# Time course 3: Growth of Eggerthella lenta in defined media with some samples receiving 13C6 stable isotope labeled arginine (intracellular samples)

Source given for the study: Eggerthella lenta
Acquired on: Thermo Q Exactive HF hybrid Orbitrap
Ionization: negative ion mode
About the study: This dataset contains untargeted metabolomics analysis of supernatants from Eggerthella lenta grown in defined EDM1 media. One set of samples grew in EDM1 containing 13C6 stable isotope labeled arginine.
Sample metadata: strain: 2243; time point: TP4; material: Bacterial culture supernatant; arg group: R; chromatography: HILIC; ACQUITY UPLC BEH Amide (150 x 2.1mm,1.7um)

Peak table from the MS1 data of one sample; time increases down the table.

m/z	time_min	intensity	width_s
394.8912	6.50	1.5e4	23
404.8467	6.50	1.4e4	20
260.9165	6.50	1.2e4	8
138.8602	6.52	5.9e4	13
331.9328	6.52	3.0e4	14
122.9756	6.52	2.6e4	49
142.9818	6.52	2.5e4	6
128.0377	6.52	1.4e4	8
190.8794	6.52	1.3e4	17
332.8049	6.52	1.2e4	26
123.9020	6.53	3.8e4	23
138.9069	6.53	3.7e4	32
248.8874	6.53	3.2e4	43
316.8748	6.53	1.9e4	26
104.9539	6.53	1.9e4	25
168.9811	6.53	1.8e4	5
218.8766	6.53	1.3e4	8
235.9538	6.53	1.3e4	29
335.8914	6.54	8.2e4	26
243.8994	6.54	4.2e4	20
327.8595	6.54	2.9e4	20
132.8951	6.54	1.7e4	14
102.9569	6.55	4.9e4	42
92.9201	6.55	2.9e4	47
174.9563	6.55	2.6e4	54
177.9035	6.55	2.1e4	11
364.8726	6.55	1.6e4	6
323.9010	6.55	1.6e4	4
162.7994	6.57	9.0e4	6
357.8808	6.57	5.4e4	2
319.8276	6.57	5.0e4	6
279.8573	6.57	1.7e4	6
121.9441	6.58	3.6e4	24
269.8449	6.58	3.2e4	3
225.8975	6.58	3.1e4	2
164.7960	6.58	2.6e4	3
181.8376	6.59	1.9e5	4
118.0510	6.59	1.9e5	26
159.8452	6.59	1.1e5	9
221.9029	6.59	1.1e5	11
92.0071	6.59	9.4e4	224
96.9222	6.59	6.9e4	3
91.0195	6.59	5.9e4	17
154.9284	6.59	5.5e4	2
223.9004	6.59	4.6e4	4
116.0254	6.59	4.4e4	4
112.9993	6.59	3.5e4	8
134.9434	6.60	5.9e4	5
120.0125	6.60	4.7e4	5
217.8502	6.60	4.5e4	6
148.0439	6.60	3.6e4	13
228.0702	6.60	3.2e4	8
131.0908	6.60	3.1e4	4
178.0511	6.60	2.9e4	5
283.8174	6.61	1.9e5	7
285.8143	6.61	1.7e5	7
63.9560	6.61	1.4e5	6
64.4553	6.61	1.3e5	6
132.9463	6.61	1.3e5	7
63.9571	6.61	9.9e4	6
164.8751	6.61	3.5e4	6
301.8633	6.62	1.6e5	7
64.4563	6.62	9.6e4	7
140.9759	6.62	5.2e4	4
166.8662	6.62	4.1e4	4
164.7984	6.62	3.3e4	4
129.8673	6.62	2.8e4	3
82.9720	6.63	1.9e5	4
70.9461	6.63	9.4e4	6
232.8538	6.64	2.0e5	5
111.0200	6.64	1.6e5	25
220.8534	6.64	1.1e5	5
222.8504	6.64	7.7e4	6
158.8630	6.64	7.7e4	6
201.8544	6.64	5.5e4	11
198.5937	6.64	5.4e4	8
254.8267	6.64	5.4e4	5
129.0194	6.64	5.1e4	11
196.5852	6.64	4.3e4	5
265.8866	6.64	4.2e4	6
233.8540	6.64	4.2e4	3
87.9727	6.64	4.0e4	4
64.9555	6.64	4.0e4	5
93.5756	6.64	2.2e4	4
192.0668	6.65	2.0e5	32
223.8396	6.65	8.1e4	7
72.9432	6.65	7.6e4	5
287.8114	6.65	7.0e4	5
184.8767	6.65	6.7e4	6
191.8165	6.65	5.9e4	5
133.0668	6.65	5.3e4	30
64.9546	6.65	4.9e4	6
220.8455	6.65	4.3e4	12
178.8339	6.66	1.3e5	4
177.8368	6.66	1.1e5	6
156.0667	6.66	5.6e4	5
146.0459	6.66	4.8e4	7
197.0270	6.66	4.6e4	10
176.0387	6.66	4.6e4	11
265.8510	6.67	1.8e5	9
199.7942	6.67	1.7e5	10
130.0510	6.67	1.6e5	15
170.8481	6.67	1.5e5	6
267.8481	6.67	1.4e5	9
96.9222	6.67	7.5e4	4
131.0350	6.67	2.5e4	25
199.7504	6.68	1.8e5	7
168.8323	6.68	7.9e4	8
199.8213	6.68	6.9e4	8
166.8946	6.68	4.3e4	8
166.8360	6.69	1.6e5	6
197.7942	6.69	1.3e5	10
195.7963	6.69	1.3e5	4
197.7861	6.69	5.1e4	4
196.8949	6.69	3.5e4	6
129.8673	6.70	5.1e4	6
177.8449	6.70	3.8e4	6
223.9000	6.70	3.3e4	6
117.9131	6.70	2.8e4	6
211.8310	6.71	1.9e5	8
199.8161	6.71	1.3e5	4
165.8440	6.71	1.2e5	9
208.8370	6.71	1.0e5	6
161.9137	6.71	6.3e4	6
154.9282	6.71	5.4e4	4
150.8867	6.71	4.2e4	4
159.8545	6.71	3.9e4	3
134.8977	6.71	3.4e4	4
122.9047	6.71	2.6e4	6
417.6446	6.72	1.6e5	4
206.8400	6.72	1.1e5	10
471.7097	6.72	8.7e4	4
418.6053	6.72	5.6e4	3
119.9470	6.72	4.5e4	6
123.8778	6.72	4.3e4	6
473.7070	6.72	4.1e4	3
186.8656	6.72	3.5e4	5
407.6609	6.72	3.1e4	3
443.6786	6.73	1.9e5	4
469.7128	6.73	1.4e5	4
437.6877	6.73	1.3e5	4
440.6613	6.73	1.2e5	4
467.7160	6.73	1.2e5	4
438.6641	6.73	1.0e5	4
442.6581	6.73	9.0e4	4
183.8346	6.73	7.4e4	8
174.8872	6.73	6.2e4	4
436.6675	6.73	5.2e4	4
148.0438	6.73	4.4e4	15
419.6416	6.73	4.1e4	2
390.6819	6.73	3.7e4	3
208.8251	6.73	2.9e4	3
159.8603	6.73	2.8e4	3
172.0980	6.73	2.8e4	29
222.8424	6.73	2.4e4	4
114.9341	6.74	1.2e5	8
465.7191	6.74	8.6e4	2
445.6756	6.74	8.5e4	4
138.8815	6.74	8.1e4	9
219.8627	6.74	7.3e4	4
140.8786	6.74	6.4e4	7
234.8200	6.74	4.6e4	4
210.8348	6.74	4.5e4	5
416.6086	6.74	4.4e4	2
444.6548	6.74	4.0e4	4
199.8556	6.75	1.7e5	4
130.0509	6.75	1.6e5	6
279.7673	6.75	1.4e5	4
180.8998	6.75	7.5e4	4
172.8679	6.75	7.2e4	4
253.7942	6.75	6.2e4	4
243.7906	6.75	6.1e4	2
120.9077	6.75	6.0e4	9
281.7645	6.75	5.8e4	2
205.8928	6.75	5.5e4	4
183.8715	6.75	3.8e4	3
244.8497	6.75	3.6e4	2
160.9355	6.75	3.4e4	5
256.8465	6.75	3.1e4	3
222.8302	6.75	3.1e4	3
131.0908	6.75	1.7e4	6
277.7704	6.76	1.9e5	4
317.8305	6.76	1.6e5	3
121.9046	6.76	1.6e5	8
169.8340	6.76	1.5e5	3
89.0245	6.76	1.4e5	42
98.0249	6.76	1.1e5	96
170.8708	6.76	9.7e4	4
200.8589	6.76	7.9e4	4
241.7936	6.76	7.8e4	2
269.8450	6.76	5.1e4	5
213.8735	6.76	4.3e4	4
128.8782	6.76	3.4e4	4
207.9312	6.76	2.8e4	5
189.8695	6.76	1.7e4	4
164.8976	6.77	1.4e5	5
129.9364	6.77	1.4e5	5
108.9020	6.77	1.2e5	3
132.9002	6.77	1.2e5	3
192.9003	6.77	9.0e4	4
215.8769	6.77	9.0e4	4
137.8919	6.77	8.7e4	4
225.8974	6.77	7.5e4	3
177.9032	6.77	7.0e4	3
110.8990	6.77	6.6e4	3
161.9030	6.77	5.3e4	4
171.9319	6.77	3.6e4	3
223.9087	6.77	2.9e4	3
102.9320	6.78	1.6e5	3
194.9059	6.78	1.1e5	2
174.9263	6.78	8.7e4	7
105.9895	6.78	5.0e4	3
165.0225	6.78	4.1e4	6
97.9314	6.78	2.0e4	4
287.0442	6.80	1.9e5	3
203.0828	6.80	1.2e5	3
371.0056	6.80	6.6e4	2
286.8537	6.80	3.9e4	3
128.9857	6.80	3.6e4	2
120.9278	6.80	2.9e4	7
372.8127	6.80	2.0e4	3
90.9883	6.81	5.1e4	10
370.8151	6.81	3.8e4	3
156.0125	6.81	1.6e4	27
130.0509	6.82	1.7e5	6
248.0332	6.82	5.6e4	4
91.0205	6.82	3.7e4	10
415.9563	6.82	2.4e4	3
147.0451	6.83	1.6e4	7
132.9235	6.84	8.4e4	6
202.9291	6.84	7.9e4	4
378.2038	6.84	5.0e4	4
158.9392	6.84	2.3e4	6
91.0001	6.84	1.8e4	5
636.7258	6.84	1.5e4	9
800.6525	6.86	6.7e4	7
300.8786	6.86	1.9e4	8
552.7640	6.86	1.5e4	8
117.0435	6.86	1.5e4	6
128.0630	6.86	1.3e4	6
632.7288	6.87	1.4e5	9
716.6906	6.87	8.4e4	8
129.3726	6.87	4.1e4	4
128.5483	6.87	3.8e4	5
884.6136	6.87	3.7e4	5
843.6318	6.87	3.4e4	5
130.9298	6.87	3.3e4	6
758.6715	6.87	2.9e4	4
759.6698	6.87	2.7e4	6
384.8403	6.87	2.0e4	4
468.8022	6.87	1.9e4	10
84.9697	6.87	1.9e4	5
132.9619	6.87	1.8e4	5
888.6106	6.87	1.4e4	4
144.0455	6.88	1.9e4	30
842.6327	6.89	1.8e4	4
207.0512	6.92	1.2e4	28
360.0993	6.95	1.3e5	3
214.0489	6.95	8.1e4	5
213.0100	6.95	7.1e4	5
275.0101	6.95	5.5e4	4
103.9203	6.95	2.0e4	3
293.1763	6.95	2.0e4	6
538.7382	6.95	2.0e4	8
456.7747	6.95	1.6e4	6
313.9743	6.95	1.6e4	4
299.1379	6.95	1.4e4	3
540.7357	6.95	1.4e4	7
622.6995	6.95	1.3e4	5
87.9254	6.95	1.3e4	2
404.9770	6.95	1.2e4	3
89.0245	6.96	1.6e5	13
101.9338	6.96	1.6e5	4
186.0228	6.96	1.0e5	4
165.0226	6.96	4.2e4	9
370.8151	6.96	3.7e4	7
286.8538	6.96	3.6e4	8
321.0156	6.96	3.4e4	4
231.0129	6.96	2.4e4	3
288.8511	6.96	2.0e4	9
372.8126	6.96	2.0e4	8
132.0125	6.97	1.0e5	10
128.0717	6.97	1.7e4	9
490.7305	6.97	1.4e4	9
115.8970	7.00	7.9e4	4
313.8729	7.00	1.2e4	8
115.9433	7.01	8.8e4	6
145.9498	7.02	7.1e4	8
200.8900	7.02	6.2e4	15
215.9740	7.02	2.7e4	8
368.8130	7.02	2.0e4	8
364.8701	7.02	1.5e4	13
444.8130	7.02	1.5e4	7
360.8513	7.04	2.6e4	7
280.9086	7.04	2.1e4	12
358.8517	7.05	6.1e4	10
442.8131	7.05	3.4e4	8
276.8902	7.05	2.0e4	7
218.9636	7.05	1.2e4	11
132.8679	7.06	1.3e5	6
134.8652	7.06	7.8e4	6
115.9157	7.06	4.1e4	8
116.9064	7.06	2.1e4	7
182.8967	7.06	1.9e4	18
136.8631	7.07	3.3e4	7
162.9400	7.07	3.1e4	7
100.9296	7.07	3.1e4	7
348.8222	7.07	1.5e4	12
126.8811	7.07	1.4e4	4
170.8709	7.08	2.3e4	7
136.9099	7.08	2.1e4	34
162.8392	7.08	1.9e4	4
215.8688	7.08	1.8e4	6
172.8680	7.08	1.7e4	18
160.8422	7.08	1.7e4	4
419.8529	7.08	1.2e4	16
330.8087	7.08	1.2e4	5
225.8976	7.11	2.5e4	13
180.0667	7.11	1.9e4	4
190.8613	7.11	1.8e4	12
85.9997	7.11	1.4e4	19
173.9679	7.11	1.3e4	10
361.9802	7.11	1.2e4	7
189.8892	7.12	1.4e4	9
276.0179	7.13	1.8e5	5
213.0100	7.13	1.7e5	3
232.9317	7.13	1.7e5	5
230.0127	7.13	1.4e5	3
229.9374	7.13	9.0e4	6
186.0228	7.13	8.8e4	3
233.9303	7.13	6.4e4	6
144.9295	7.13	5.5e4	6
275.0102	7.13	5.3e4	4
363.1076	7.13	4.5e4	3
171.9471	7.13	4.3e4	6
236.9531	7.13	4.2e4	9
214.9353	7.13	3.7e4	4
90.9870	7.13	3.3e4	6
321.0155	7.13	3.0e4	3
180.9311	7.13	2.7e4	13
190.8886	7.13	2.7e4	7
317.0211	7.13	2.6e4	3
184.8898	7.13	2.6e4	4
265.9892	7.13	2.5e4	5
217.8802	7.13	2.4e4	14
280.0137	7.13	2.0e4	7
359.9797	7.13	1.8e4	3
185.9476	7.13	1.7e4	5
84.0092	7.13	1.7e4	10
201.9579	7.13	1.7e4	10
248.9868	7.13	1.5e4	3
265.9560	7.13	1.5e4	6
274.0227	7.13	1.4e4	5
202.9291	7.14	7.1e4	15
105.9895	7.14	5.7e4	16
278.0182	7.14	5.0e4	7
188.9418	7.14	3.9e4	6
186.9340	7.14	2.2e4	6
168.9811	7.14	2.0e4	10
134.9227	7.14	1.8e4	15
248.9220	7.14	1.7e4	8
128.0614	7.14	1.6e4	34
196.9471	7.14	1.5e4	17
158.9391	7.14	1.5e4	7
192.8905	7.14	1.3e4	7
221.9030	7.14	1.3e4	3
122.9756	7.15	3.1e4	11
183.9344	7.15	2.8e4	27
85.9466	7.15	1.3e4	12
130.0510	7.17	1.8e5	36
102.0197	7.17	1.8e5	13
100.9146	7.17	1.4e5	5
100.9262	7.17	7.3e4	9
94.9807	7.17	4.7e4	34
274.8904	7.17	4.6e4	13
97.9314	7.17	3.6e4	27
102.9488	7.17	3.5e4	35
178.9033	7.17	2.9e4	30
192.9003	7.17	2.2e4	9
219.9502	7.17	2.1e4	7
84.9387	7.17	2.0e4	10
147.9274	7.17	1.8e4	9
315.9385	7.17	1.7e4	5
156.0304	7.17	1.7e4	11
336.8593	7.17	1.6e4	19
147.9472	7.17	1.3e4	18
173.9218	7.17	1.3e4	8
173.8841	7.17	1.2e4	24
180.8997	7.18	5.4e4	20
325.8625	7.18	3.5e4	12
267.8482	7.18	3.3e4	12
272.8206	7.18	3.2e4	15
100.9388	7.18	2.6e4	6
189.9317	7.18	2.2e4	29
342.8777	7.18	2.0e4	16
255.9271	7.18	1.9e4	10
92.0255	7.18	1.6e4	15
191.9324	7.18	1.6e4	6
105.0194	7.18	1.2e4	15
194.9244	7.19	4.3e4	13
